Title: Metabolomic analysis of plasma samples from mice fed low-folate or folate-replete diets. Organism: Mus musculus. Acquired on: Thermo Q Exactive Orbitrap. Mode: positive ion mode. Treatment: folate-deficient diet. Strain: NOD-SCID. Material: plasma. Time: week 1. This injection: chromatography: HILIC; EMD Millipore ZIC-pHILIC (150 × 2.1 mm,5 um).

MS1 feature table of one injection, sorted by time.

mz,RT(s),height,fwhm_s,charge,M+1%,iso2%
391.157,204,1.8e5,33,-,-,-
689.557,204,1.3e5,31,-,-,-
263.139,204,1.2e5,50,-,-,-
92.844,204,8.7e4,6,-,-,-
90.066,205,4.9e5,7,-,-,-
212.085,205,3.9e5,60,-,-,-
167.082,205,2.5e5,21,-,-,-
178.053,205,1.8e5,20,-,-,-
149.071,205,1.6e5,15,-,-,-
92.639,205,1.2e5,14,-,-,-
195.123,205,1.1e5,69,-,-,-
137.071,205,8.1e4,12,-,-,-
351.165,205,8.1e4,11,-,-,-
877.802,205,7.4e4,13,-,-,-
167.101,205,7.4e4,7,-,-,-
383.217,206,7.8e5,193,-,-,-
279.134,206,2.5e5,27,-,-,-
92.732,206,1.7e5,17,-,-,-
146.081,206,1.6e5,31,-,-,-
860.613,206,1.0e5,24,-,-,-
200.165,206,7.8e4,8,-,-,-
107.070,206,7.3e4,8,-,-,-
263.103,208,2.1e5,19,-,-,-
282.191,208,1.5e5,23,-,-,-
841.400,208,1.4e5,23,-,-,-
173.117,208,1.1e5,27,-,-,-
162.076,208,1.0e5,19,-,-,-
154.045,208,9.5e4,33,-,-,-
242.284,209,2.9e5,56,-,-,-
188.092,209,2.2e5,32,-,-,-
89.729,209,1.9e5,73,-,-,-
796.524,209,1.2e5,52,-,-,-
87.623,209,1.2e5,19,-,-,-
90.290,209,1.1e5,55,-,-,-
92.843,209,8.7e4,23,-,-,-
752.557,209,7.3e4,8,-,-,-
185.092,210,8.2e5,20,-,-,-
195.077,210,3.7e5,20,-,-,-
226.107,210,1.0e5,32,-,-,-
190.071,210,9.7e4,14,-,-,-
